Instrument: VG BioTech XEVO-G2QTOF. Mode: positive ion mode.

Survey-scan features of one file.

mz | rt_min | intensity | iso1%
763.114 | 3.06 | 1.9e2 | -
355.102 | 3.06 | 1.2e2 | -
163.038 | 3.08 | 1.1e3 | -
409.021 | 3.08 | 1.9e2 | -
135.043 | 3.08 | 4.1e1 | -
649.216 | 3.87 | 4.3e3 | 42
631.207 | 3.87 | 1.8e3 | -
510.183 | 3.87 | 7.0e2 | -
630.196 | 4.62 | 7.3e1 | -
650.212 | 4.83 | 1.1e3 | -
648.212 | 4.86 | 1.3e3 | -
122.027 | 4.86 | 3.8e2 | -
491.181 | 4.98 | 1.3e2 | -
509.179 | 4.99 | 5.7e2 | -
607.149 | 5.00 | 9.0e2 | -
527.193 | 5.00 | 1.8e2 | -
491.163 | 5.00 | 1.2e2 | -
609.157 | 5.00 | 1.1e2 | -
481.178 | 5.04 | 8.3e1 | -
510.180 | 5.05 | 1.3e2 | -
493.181 | 5.21 | 3.3e2 | -
592.156 | 5.24 | 3.2e2 | -
494.184 | 5.24 | 1.8e2 | -
510.184 | 5.25 | 1.1e2 | -
147.077 | 5.29 | 2.9e1 | -
527.198 | 5.37 | 4.6e2 | -
509.177 | 5.37 | 1.7e2 | -
481.182 | 5.37 | 1.6e2 | -
509.202 | 5.38 | 5.4e1 | -
481.191 | 5.42 | 1.2e2 | -
545.206 | 5.43 | 7.0e2 | -
463.176 | 5.43 | 9.1e1 | -
528.189 | 5.45 | 8.3e1 | -
527.192 | 5.49 | 2.3e2 | -
509.170 | 5.56 | 2.7e2 | -
636.323 | 5.70 | 6.4e2 | -
637.334 | 5.73 | 1.8e2 | -
1140.399 | 5.81 | 1.6e2 | -
465.187 | 5.81 | 9.0e1 | -
483.201 | 5.82 | 1.7e3 | -
529.207 | 5.82 | 1.6e3 | 26
511.196 | 5.82 | 7.8e2 | 24
1139.364 | 5.82 | 4.0e2 | -
512.209 | 5.82 | 1.4e2 | -
465.195 | 5.82 | 1.1e2 | -
1039.390 | 5.83 | 2.6e2 | -
530.203 | 5.83 | 2.6e2 | 25
1022.374 | 5.83 | 1.2e2 | -
1021.405 | 5.86 | 2.1e2 | 69
465.209 | 5.86 | 2.1e1 | -
493.187 | 6.61 | 1.2e3 | 26
141.959 | 13.12 | 1.6e2 | -
97.965 | 13.16 | 1.7e2 | -
